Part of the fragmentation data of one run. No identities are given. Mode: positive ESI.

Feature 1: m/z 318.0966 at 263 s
#ProductMz,relative abundance
186.0525,16
229.0701,7
229.2926,8
241.9437,7
242.1140,6
257.0666,26
260.0554,7
281.8744,8
285.0666,20
286.0612,10
297.0952,6
303.0771,10
316.1865,7
318.0943,100

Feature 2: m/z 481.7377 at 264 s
#ProductMz,relative abundance
251.0603,3
312.8420,3
351.1091,3
366.1219,3
373.1993,4
402.6900,3
416.2229,3
435.3453,3
466.7296,7
467.2333,4
468.2438,3
472.7298,10
473.2289,6
481.7390,100

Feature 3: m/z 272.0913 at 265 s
#ProductMz,relative abundance
105.0418,7
121.0629,6
183.0651,8
193.9431,6
214.0463,10
214.0887,9
224.1093,11
226.0831,25
229.0769,8
256.1331,77
257.0685,100
257.1319,7
258.0738,14
272.0931,87

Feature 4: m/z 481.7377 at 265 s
#ProductMz,relative abundance
173.8044,10
234.0881,10
237.1534,11
251.0685,23
339.6502,10
345.1248,10
397.3947,10
411.7015,11
413.3579,12
452.7325,14
462.7130,10
466.7024,12
472.7350,15
481.7409,100

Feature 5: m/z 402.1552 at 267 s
#ProductMz,relative abundance
244.0606,4
272.0558,6
273.0632,3
286.0741,8
287.0784,5
288.0795,7
289.0858,3
300.0480,4
314.0650,10
315.0704,3
316.0789,13
330.0989,12
372.1110,3
402.1551,100

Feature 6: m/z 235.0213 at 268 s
#ProductMz,relative abundance
76.9668,3
99.9923,3
167.0854,3
170.9411,2
174.9822,2
176.0444,4
179.0729,4
189.9607,3
207.0530,5
212.9964,3
216.9406,3
222.9395,3
233.0333,2
235.0200,100

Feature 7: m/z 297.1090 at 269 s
#ProductMz,relative abundance
107.0823,3
147.0289,3
157.0016,3
163.0367,5
175.0348,2
197.0128,3
202.9404,2
230.9303,2
254.0798,3
278.1038,2
278.8740,2
282.0886,5
288.0320,2
297.1089,100

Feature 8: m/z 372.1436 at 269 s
#ProductMz,relative abundance
161.0670,5
189.0474,5
207.0650,5
282.0818,6
285.0649,24
296.0608,14
298.0764,21
305.9229,5
339.1122,7
352.1227,5
357.1172,27
358.0815,5
358.1248,10
372.1453,100

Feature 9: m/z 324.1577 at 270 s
#ProductMz,relative abundance
105.0328,48
106.0353,14
135.0276,9
202.1226,10
219.0531,8
263.1983,9
271.1102,8
272.1040,8
281.0799,14
282.0815,9
289.9049,14
300.0316,10
300.3681,9
324.1551,100

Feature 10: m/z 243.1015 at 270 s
#ProductMz,relative abundance
131.0488,16
132.9817,14
147.0807,11
152.0177,11
178.0540,13
187.0365,16
188.0346,14
189.0536,50
201.0531,11
203.1022,11
204.9449,13
213.0526,13
227.1499,13
243.0983,100

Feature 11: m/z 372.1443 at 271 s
#ProductMz,relative abundance
181.0130,13
228.0707,11
265.0907,12
285.0635,11
294.0688,11
296.0954,10
298.0843,17
300.0869,14
340.8888,12
343.0775,25
354.8914,16
357.1198,40
358.1252,12
372.1464,100

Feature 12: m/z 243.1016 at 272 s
#ProductMz,relative abundance
131.0515,21
153.0712,20
155.0867,23
159.0479,22
175.0350,22
181.0556,20
185.9040,22
188.0802,30
189.0549,100
190.0620,44
197.0479,19
203.0322,24
213.0565,41
227.0585,21

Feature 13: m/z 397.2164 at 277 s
#ProductMz,relative abundance
155.0837,15
159.0768,6
173.0958,32
197.0943,14
199.1125,18
213.1229,7
219.0793,12
223.1123,9
237.1286,9
265.1558,9
275.1412,7
303.1375,100
304.1368,13
397.2168,13

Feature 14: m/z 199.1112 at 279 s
#ProductMz,relative abundance
106.9878,16
129.0738,24
156.0931,25
156.9623,23
157.0615,52
158.0631,14
170.0376,16
171.0786,35
171.1112,20
174.9732,60
175.9870,19
184.0859,28
192.9833,31
199.1134,100

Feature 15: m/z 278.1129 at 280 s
#ProductMz,relative abundance
113.0602,17
114.0640,8
121.0278,10
148.0391,12
149.0332,7
166.0506,100
167.0520,11
173.0586,8
216.9635,9
234.9504,14
248.0576,7
254.9541,13
270.9200,10
278.1134,81

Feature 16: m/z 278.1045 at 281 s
#ProductMz,relative abundance
113.0593,23
121.0272,13
132.0334,7
148.0474,8
155.0875,8
166.0488,100
167.0551,13
183.0866,7
198.9333,7
229.9911,8
258.0794,12
258.9666,9
266.0627,13
278.1007,21

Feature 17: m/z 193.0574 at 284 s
#ProductMz,relative abundance
124.0348,11
129.0691,14
133.0424,20
141.0582,11
143.0212,11
155.0890,15
161.0357,41
161.2115,24
166.8374,11
170.0000,11
170.0430,100
179.0465,64
182.0441,15
193.0556,18

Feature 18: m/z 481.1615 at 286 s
#ProductMz,relative abundance
251.0662,24
252.0706,8
253.0832,100
254.0863,10
268.0838,5
277.0922,4
364.1165,5
365.1225,5

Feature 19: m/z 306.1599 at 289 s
#ProductMz,relative abundance
95.0136,15
134.0603,100
175.0848,11
199.1142,10
206.0740,8
237.0396,9
247.1255,10
273.0869,10
274.1179,8
275.1180,14
282.0930,56
291.1013,10
294.1003,26
306.1633,67

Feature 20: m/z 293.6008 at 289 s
#ProductMz,relative abundance
85.0665,47
175.0370,93
176.0482,30
215.0644,30
220.0954,39
237.0875,37
239.0564,30
254.0894,29
269.9121,36
281.0876,33
282.0922,100
285.0982,47
291.1008,89
292.0983,37

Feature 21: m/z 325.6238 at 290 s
#ProductMz,relative abundance
95.0149,28
145.0654,32
187.0774,27
209.9895,20
239.0607,24
260.0841,26
271.0934,58
279.1520,21
282.0938,100
294.0975,21
302.0866,30
303.0821,21
305.1104,26
313.1001,42

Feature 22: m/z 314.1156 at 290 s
#ProductMz,relative abundance
131.0879,4
149.0593,18
161.0538,4
183.0327,4
198.0763,5
238.0801,4
244.0850,5
273.0927,11
282.0940,100
291.1023,10
294.1004,21
305.1102,7

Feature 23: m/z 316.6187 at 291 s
#ProductMz,relative abundance
149.0582,21
150.0665,6
207.0872,6
215.0822,7
229.0799,7
251.1002,5
260.1016,10
268.0945,7
273.0918,15
282.0948,100
283.0934,6
291.1018,6
294.1041,14
305.1101,8

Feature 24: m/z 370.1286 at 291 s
#ProductMz,relative abundance
254.0599,4
256.0602,4
294.0549,5
312.0950,15
313.0747,6
329.1084,7
340.0816,11
341.0898,6
343.0829,8
355.1073,37
356.1123,12
357.0997,5
358.1060,8
370.1277,100

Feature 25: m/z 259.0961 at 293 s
#ProductMz,relative abundance
131.0479,16
187.0331,6
189.0544,44
199.0764,6
201.0537,10
205.0501,14
217.0472,14
217.0847,7
227.0682,11
229.0518,28
231.1036,28
234.9388,9
235.9458,7
259.0975,100

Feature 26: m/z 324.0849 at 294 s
#ProductMz,relative abundance
99.0848,15
137.0555,19
223.0978,18
229.0836,16
239.0718,14
244.0696,14
271.0979,18
281.0837,53
282.0718,15
289.0604,18
292.8972,18
293.1687,16
299.0412,21
324.0868,100

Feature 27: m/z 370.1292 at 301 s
#ProductMz,relative abundance
254.0420,3
294.0814,2
308.0740,2
310.1185,2
312.0870,4
322.0716,3
327.1134,4
340.0810,14
341.0888,3
342.0920,2
355.1053,44
356.1060,6
357.1174,3
370.1281,100

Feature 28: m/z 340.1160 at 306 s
#ProductMz,relative abundance
149.0995,4
246.0752,3
254.0828,3
259.0470,8
270.0666,3
274.0722,5
282.0746,6
283.0878,5
310.0722,11
311.0683,3
325.0938,10
326.1099,3
338.1141,8
340.1180,100

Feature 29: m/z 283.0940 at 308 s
#ProductMz,relative abundance
149.0051,13
159.0410,11
191.0176,10
216.0139,12
219.9158,10
229.0864,11
230.0849,14
242.9564,11
251.0429,13
254.0318,12
258.1168,14
260.0964,23
278.9141,12
283.0953,100

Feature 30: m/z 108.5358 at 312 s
#ProductMz,relative abundance
87.0041,58
96.0079,100
99.0053,72
104.0837,23
104.1244,23

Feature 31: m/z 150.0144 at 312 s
#ProductMz,relative abundance
104.0030,11
109.0985,8
125.0701,7
127.0387,11
132.0027,23
133.0467,9
150.0131,100

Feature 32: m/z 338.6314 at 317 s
#ProductMz,relative abundance
98.9761,87
116.9854,80
134.9955,36
135.0798,48
158.0128,84
176.0227,50
216.1155,39
225.0883,28
229.0990,36
234.0928,100
243.0953,47
252.1012,28
304.1069,38
337.1050,95

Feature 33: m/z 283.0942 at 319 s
#ProductMz,relative abundance
116.9816,6
153.0079,6
210.1421,4
225.0794,4
228.0627,4
239.9318,4
243.0980,4
254.8191,5
259.0771,4
261.9794,4
265.0751,4
268.0762,4
281.0841,4
283.0953,100

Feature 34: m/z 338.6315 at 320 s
#ProductMz,relative abundance
98.9767,58
116.9884,30
134.9989,13
153.0085,12
158.0123,23
176.0205,15
225.0862,23
234.0852,16
243.0934,25
259.1082,13
264.0955,13
273.1042,13
316.1142,14
337.1057,100

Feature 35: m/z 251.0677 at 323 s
#ProductMz,relative abundance
251.0670,100

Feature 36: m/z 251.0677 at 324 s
#ProductMz,relative abundance
251.0674,100

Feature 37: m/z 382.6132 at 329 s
#ProductMz,relative abundance
175.0381,6
229.0865,12
248.0610,4
257.0646,22
266.0704,53
267.0733,4
275.0752,27
285.0428,5
303.0549,18
362.1016,14
371.1049,100
372.1104,9
380.1091,33
381.1129,4

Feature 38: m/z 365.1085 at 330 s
#ProductMz,relative abundance
165.0683,5
175.0430,5
187.0377,10
211.0765,7
213.0535,10
229.0846,9
242.1150,16
249.0550,4
250.0704,4
271.0557,6
304.0631,4
309.0700,5
363.1214,4
365.1077,100

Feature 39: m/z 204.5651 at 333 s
#ProductMz,relative abundance
128.9500,46
131.9780,30
157.0625,43
159.9656,30
160.0217,60
169.0229,34
170.0388,31
172.0296,48
173.0499,32
175.1526,37
191.0493,68
192.0085,35
192.0393,100
193.0585,82

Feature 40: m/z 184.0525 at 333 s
#ProductMz,relative abundance
141.9579,21
152.0329,17
154.0248,15
155.0831,13
159.9681,25
161.0341,81
165.9053,11
170.0416,100
170.2211,11
178.0057,11
179.0482,78
181.0892,12
182.0502,19
184.0531,23

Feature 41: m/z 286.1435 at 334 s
#ProductMz,relative abundance
132.0770,8
134.0614,11
175.0372,10
188.0714,17
196.1105,11
212.0668,11
229.0822,29
230.0823,100
231.0845,19
257.0639,9
266.0713,60
272.9042,9
275.0761,46
286.1454,31

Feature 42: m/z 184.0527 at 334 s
#ProductMz,relative abundance
113.9648,10
134.0314,11
141.9573,13
143.0252,14
152.0329,15
156.0957,17
159.9716,17
161.0168,11
161.0376,45
168.0529,9
170.0414,100
172.0383,12
179.0480,32
182.0524,20

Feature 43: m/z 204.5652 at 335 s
#ProductMz,relative abundance
105.0719,43
114.9752,44
147.1174,61
152.1934,48
156.0592,39
161.0370,51
164.0410,54
168.0479,51
169.0255,40
172.0260,67
191.0525,100
192.0402,83
193.0531,55
201.0721,34

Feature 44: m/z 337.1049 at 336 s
#ProductMz,relative abundance
141.0759,5
146.9985,5
203.0228,8
212.9274,8
230.0300,5
232.9341,5
245.1481,6
252.1209,9
272.8999,5
281.0693,7
293.3122,6
333.0946,6
335.2074,8
337.1069,100

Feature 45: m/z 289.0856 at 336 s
#ProductMz,relative abundance
175.0394,15
179.0496,7
185.0499,5
213.0556,9
227.1609,5
229.0846,59
251.0677,17
257.0630,30
266.0698,84
275.0735,100
276.0754,9
278.0800,6
285.0479,6
289.0890,8

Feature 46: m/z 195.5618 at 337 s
#ProductMz,relative abundance
128.0588,7
133.0402,6
152.0311,29
152.0640,6
161.0360,88
168.0574,8
170.0411,100
170.2114,8
173.0464,13
179.0161,7
179.0457,75
182.0538,18
184.0520,9
193.0576,28

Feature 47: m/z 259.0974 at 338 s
#ProductMz,relative abundance
149.0593,4
170.0079,5
175.0751,5
201.0572,8
205.0498,20
216.9283,5
217.0454,9
218.0500,5
226.0544,5
227.0691,8
229.0494,19
230.0529,6
234.9457,7
259.0974,100

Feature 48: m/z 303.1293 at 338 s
#ProductMz,relative abundance
215.0471,21
227.0925,28
227.1155,21
229.0877,21
230.0911,20
241.0664,26
244.0674,38
249.1135,31
258.0720,65
269.0672,51
271.1079,30
272.0584,25
281.0699,27
287.0786,100

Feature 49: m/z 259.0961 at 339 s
#ProductMz,relative abundance
190.0389,5
201.0557,5
202.0246,9
205.0458,20
217.0511,21
226.0643,7
227.0669,10
229.0529,12
234.9505,8
243.1079,7
244.0800,7
252.9514,21
253.9478,5
259.0989,100

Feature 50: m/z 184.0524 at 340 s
#ProductMz,relative abundance
105.0333,25
113.9631,17
141.9589,18
151.0462,16
152.0309,17
155.0580,16
155.0827,19
159.9656,25
160.0660,16
161.0372,72
170.0429,100
174.9714,26
179.0446,29
182.0519,17

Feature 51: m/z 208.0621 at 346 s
#ProductMz,relative abundance
143.9976,8
149.1093,9
165.0252,9
171.0801,11
173.0622,11
176.0475,8
185.0471,100
185.2094,8
194.0513,76
196.0444,8
199.0620,9
200.0001,10
200.0477,14
208.0643,46

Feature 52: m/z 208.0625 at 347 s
#ProductMz,relative abundance
125.9861,7
154.0462,7
160.0242,8
170.0225,6
176.0412,18
185.0459,100
191.9464,6
194.0524,88
195.0629,8
199.0579,10
200.0513,11
201.0576,6
206.0571,8
208.0629,76

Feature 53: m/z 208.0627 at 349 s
#ProductMz,relative abundance
124.9858,9
133.0208,9
143.9942,11
153.0651,9
162.0040,12
167.0372,10
176.0426,16
185.0489,100
185.2366,13
194.0520,63
198.0714,9
200.0496,13
202.0280,11
208.0600,48

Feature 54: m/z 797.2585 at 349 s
#ProductMz,relative abundance
281.0791,100
282.0846,15
299.0889,26
300.0889,4
539.1697,39
540.1746,11

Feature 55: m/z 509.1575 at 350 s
#ProductMz,relative abundance
245.0839,7
249.1083,21
250.1176,5
251.0681,42
252.0681,4
269.0781,13
270.0791,4
281.0778,100
282.0813,13
299.0898,24
300.0932,7
401.1172,5

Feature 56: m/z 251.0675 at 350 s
#ProductMz,relative abundance
123.1228,15
159.1166,18
177.0425,13
182.0509,22
182.0858,14
195.0499,52
198.0806,16
200.0604,17
201.1590,23
204.0785,13
218.0696,27
219.1745,36
226.9307,13
251.0700,100

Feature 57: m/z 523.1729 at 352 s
#ProductMz,relative abundance
187.0736,5
222.0845,4
251.0790,4
255.1436,5
256.1032,6
262.1707,5
265.0891,8
281.0785,90
282.0788,14
381.1463,5
412.9036,4
498.5562,4
516.0309,4
523.1733,100

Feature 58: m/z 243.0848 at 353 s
#ProductMz,relative abundance
85.0625,18
113.9625,19
131.9717,19
147.0432,21
153.0706,14
154.9875,13
159.0467,16
175.0387,100
176.0404,13
189.0542,38
199.0736,15
227.0670,33
232.0882,15
241.0806,15

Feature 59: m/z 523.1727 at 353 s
#ProductMz,relative abundance
218.9976,4
240.1223,4
265.0845,8
281.0484,4
281.0781,52
282.0814,6
301.0341,4
319.0449,5
403.1064,6
498.5035,4
520.1916,7
521.1061,4
521.1610,16
523.1718,100

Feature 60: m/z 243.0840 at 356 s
#ProductMz,relative abundance
97.9864,8
113.9630,24
115.9992,13
131.0495,8
154.0791,8
155.0884,13
171.0796,12
175.0388,100
189.0140,10
189.0535,57
202.0736,12
203.0709,8
217.0942,9
227.0700,45

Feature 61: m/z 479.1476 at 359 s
#ProductMz,relative abundance
251.0674,100
252.0724,13
258.0565,4
269.0783,27
270.0759,5
479.1481,61

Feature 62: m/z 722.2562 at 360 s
#ProductMz,relative abundance
243.0669,25
243.1042,6
288.0847,13
300.0873,8
316.1234,10
327.1120,7
349.0944,7
364.1207,27
365.1238,18
370.1238,8
530.1419,23
650.2018,19
651.1949,14
722.2643,100

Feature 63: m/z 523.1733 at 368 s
#ProductMz,relative abundance
265.0829,100
266.0864,13
281.0779,22
299.0891,5

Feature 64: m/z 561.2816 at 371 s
#ProductMz,relative abundance
81.0324,19
243.1738,18
259.0891,5
281.0784,10
301.0581,8
303.1921,100
304.1866,8
316.0790,7
337.0940,4
420.1296,4

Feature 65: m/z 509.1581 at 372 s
#ProductMz,relative abundance
83.0557,6
229.0884,9
251.0671,23
265.0833,100
266.0870,16
267.0640,9
269.0746,18
281.0773,41
282.0836,16
299.0914,21
310.1140,6
355.3609,7
386.0969,6
509.1592,62

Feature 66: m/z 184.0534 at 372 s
#ProductMz,relative abundance
101.9502,21
129.0679,26
134.0173,22
139.0545,27
142.9800,27
144.0039,26
152.0357,48
160.9900,31
161.0380,100
170.0405,83
173.0449,31
173.9664,26
179.0502,53
182.0184,25

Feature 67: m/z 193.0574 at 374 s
#ProductMz,relative abundance
102.0137,26
114.9709,24
125.9745,21
143.0274,28
148.0299,26
152.0266,36
161.0379,56
170.0421,100
177.0443,21
177.0665,22
178.9432,23
179.0464,97
182.0537,49
193.0553,84

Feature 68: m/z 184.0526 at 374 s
#ProductMz,relative abundance
97.9678,29
120.0101,13
123.0804,17
141.9572,16
142.9849,20
144.9678,13
144.9910,14
152.0317,14
161.0341,100
170.0448,49
172.9608,17
177.9578,16
179.0460,65
180.0720,14

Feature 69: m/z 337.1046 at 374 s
#ProductMz,relative abundance
85.0661,19
95.0801,11
159.1241,13
160.9936,11
176.0309,11
204.0350,14
213.0554,12
217.0950,12
229.0859,12
269.9318,10
289.0716,11
289.0923,12
312.9292,16
337.1063,100

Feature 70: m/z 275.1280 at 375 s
#ProductMz,relative abundance
152.9543,16
172.0819,13
175.0384,34
176.0450,37
204.0419,99
205.0429,28
219.0601,29
220.0677,27
229.9914,16
234.9512,30
248.9401,15
257.9680,16
267.0405,16
275.1289,100

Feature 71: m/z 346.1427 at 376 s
#ProductMz,relative abundance
105.0344,43
181.1022,9
223.0942,9
224.1068,100
225.1090,7
316.0793,15
317.0834,5
318.0852,4
344.1485,6

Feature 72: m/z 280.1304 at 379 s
#ProductMz,relative abundance
99.0813,9
105.0702,10
111.1164,7
160.9900,7
178.0873,7
202.0855,11
216.9700,7
234.0637,8
244.1057,7
251.0707,8
268.0995,10
274.0722,10
278.1403,6
280.1319,100

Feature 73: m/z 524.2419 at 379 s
#ProductMz,relative abundance
265.0839,5
267.0987,77
268.1007,10
280.1303,100
281.0776,22
281.1334,14
282.0809,4
283.0778,5
299.0930,6
521.2142,6

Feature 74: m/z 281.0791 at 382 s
#ProductMz,relative abundance
85.0997,11
106.0481,11
186.0531,10
240.2755,13
245.2299,14
249.0487,12
257.9766,9
259.0895,11
260.0213,17
261.9132,14
264.2155,14
274.0955,19
276.0718,17
281.0801,100

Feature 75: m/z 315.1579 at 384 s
#ProductMz,relative abundance
149.0606,29
150.0664,12
170.0728,7
175.0396,10
203.0355,100
204.0407,12
245.0754,10
258.0787,8
259.0952,22
260.0961,11
274.0878,7
285.0927,14
286.0801,11
315.1607,62

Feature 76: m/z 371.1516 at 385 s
#ProductMz,relative abundance
120.0469,55
153.0174,42
179.0322,52
185.0617,15
186.1093,15
204.1003,58
205.1037,18
251.0662,29
297.0696,45
298.0823,20
303.0912,22
315.0862,46
369.1197,22
371.1485,100

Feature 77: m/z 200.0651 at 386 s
#ProductMz,relative abundance
89.9617,27
114.9813,16
158.0026,20
165.0332,15
176.0159,54
176.9797,53
177.0459,25
177.9780,16
178.0625,16
181.1551,23
186.0516,49
191.0600,24
194.9911,19
200.0643,100

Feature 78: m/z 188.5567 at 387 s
#ProductMz,relative abundance
131.0503,30
142.9625,22
155.0864,57
159.0430,24
168.0559,26
171.0952,18
177.0489,84
182.0754,22
185.0674,37
186.0593,100

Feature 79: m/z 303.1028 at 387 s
#ProductMz,relative abundance
199.0667,6
225.0889,7
227.0701,8
258.0779,12
265.0879,10
272.1029,6
273.0817,7
274.0668,7
279.0555,6
280.0899,27
280.7930,7
281.0722,15
289.0903,100
298.0930,6

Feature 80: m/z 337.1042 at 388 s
#ProductMz,relative abundance
100.0184,5
135.0844,6
170.1266,11
175.0750,7
189.1485,5
201.0551,5
212.9231,6
214.1122,8
224.0712,5
230.0951,9
292.0402,11
299.9246,6
312.9269,8
337.1073,100

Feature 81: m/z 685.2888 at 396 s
#ProductMz,relative abundance
297.0635,5
312.0847,10
331.1872,22
332.1613,100
333.1660,24
334.1685,4
361.2342,9
370.1219,4
446.1176,4

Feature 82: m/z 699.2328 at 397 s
#ProductMz,relative abundance
294.0699,7
324.1239,28
325.1290,10
338.0920,6
346.1051,88
347.1071,22
354.1330,13
361.2390,15
376.1147,100
377.1216,36
416.0977,7
624.1951,7
671.1599,7
697.2230,6

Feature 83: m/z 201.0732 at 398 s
#ProductMz,relative abundance
131.0195,5
160.0503,5
169.0618,5
178.0573,100
178.2135,5
187.0629,42
189.7733,5
190.0639,8
192.0731,5
201.0715,28

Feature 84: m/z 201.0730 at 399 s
#ProductMz,relative abundance
140.0316,10
151.0446,9
158.9705,5
159.0479,4
161.8770,4
168.8848,5
169.0518,15
176.9792,5
178.0578,100
187.0609,51
190.0621,6
192.1918,4
201.0714,31

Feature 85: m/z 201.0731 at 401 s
#ProductMz,relative abundance
119.0892,5
140.0300,6
149.0351,10
169.0512,9
175.0446,6
178.0570,100
183.7853,5
185.0376,6
186.0627,5
187.0617,45
189.2388,5
190.0664,23
192.0690,11
201.0739,30

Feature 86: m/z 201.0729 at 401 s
#ProductMz,relative abundance
114.9689,15
131.0877,18
153.9798,11
172.0440,15
176.9806,51
178.0559,100
187.0634,90
189.9647,11
190.0676,9
191.1109,14
192.0276,12
192.0717,34
194.1706,11
197.0106,11

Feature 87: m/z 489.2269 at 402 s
#ProductMz,relative abundance
175.0402,13
189.0541,26
203.0709,13
229.0811,12
241.0832,7
245.1164,100
246.1185,10
251.0674,26
265.0814,74
269.1179,13
283.1325,7
297.1467,9
471.1799,43
472.1849,15

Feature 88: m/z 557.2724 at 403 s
#ProductMz,relative abundance
95.0476,34
105.0710,32
161.0573,38
183.1171,36
243.1714,46
254.1176,34
289.1128,35
303.0502,33
367.1867,100
368.1952,46
455.2095,42
527.1361,71
555.1286,44
557.2757,62

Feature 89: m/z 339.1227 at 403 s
#ProductMz,relative abundance
121.1037,6
195.0580,8
219.0630,100
220.0680,6
221.0717,5
238.0823,8
245.1236,5
270.0236,5
272.8913,5
315.3875,6
335.9611,5
337.1036,49
337.2314,5
339.1241,81

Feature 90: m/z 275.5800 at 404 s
#ProductMz,relative abundance
159.0397,9
165.0577,9
169.0347,7
181.0638,8
211.0747,12
219.0642,36
225.0876,7
234.9523,11
254.2423,6
255.0695,8
264.0703,100
266.0687,15
273.0787,53
273.3119,8

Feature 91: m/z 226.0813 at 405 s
#ProductMz,relative abundance
147.0430,17
159.0427,14
165.0707,13
171.0504,13
173.0592,21
175.0377,100
178.9964,19
184.9684,11
187.0420,16
203.0648,17
208.1199,12
212.0674,28
213.0554,20
214.0665,27

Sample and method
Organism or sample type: Citrus sinensis
MS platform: maXis 4G
Study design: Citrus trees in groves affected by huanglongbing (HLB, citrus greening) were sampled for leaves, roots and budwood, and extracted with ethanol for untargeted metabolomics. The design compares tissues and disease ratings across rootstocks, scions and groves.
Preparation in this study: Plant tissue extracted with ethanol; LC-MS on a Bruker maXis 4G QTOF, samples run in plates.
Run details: hlb disease rating: 1.5; health: Survivor; strain: Parson Brown; material: Roots; genotype: rootstock: Sour Orange
Project: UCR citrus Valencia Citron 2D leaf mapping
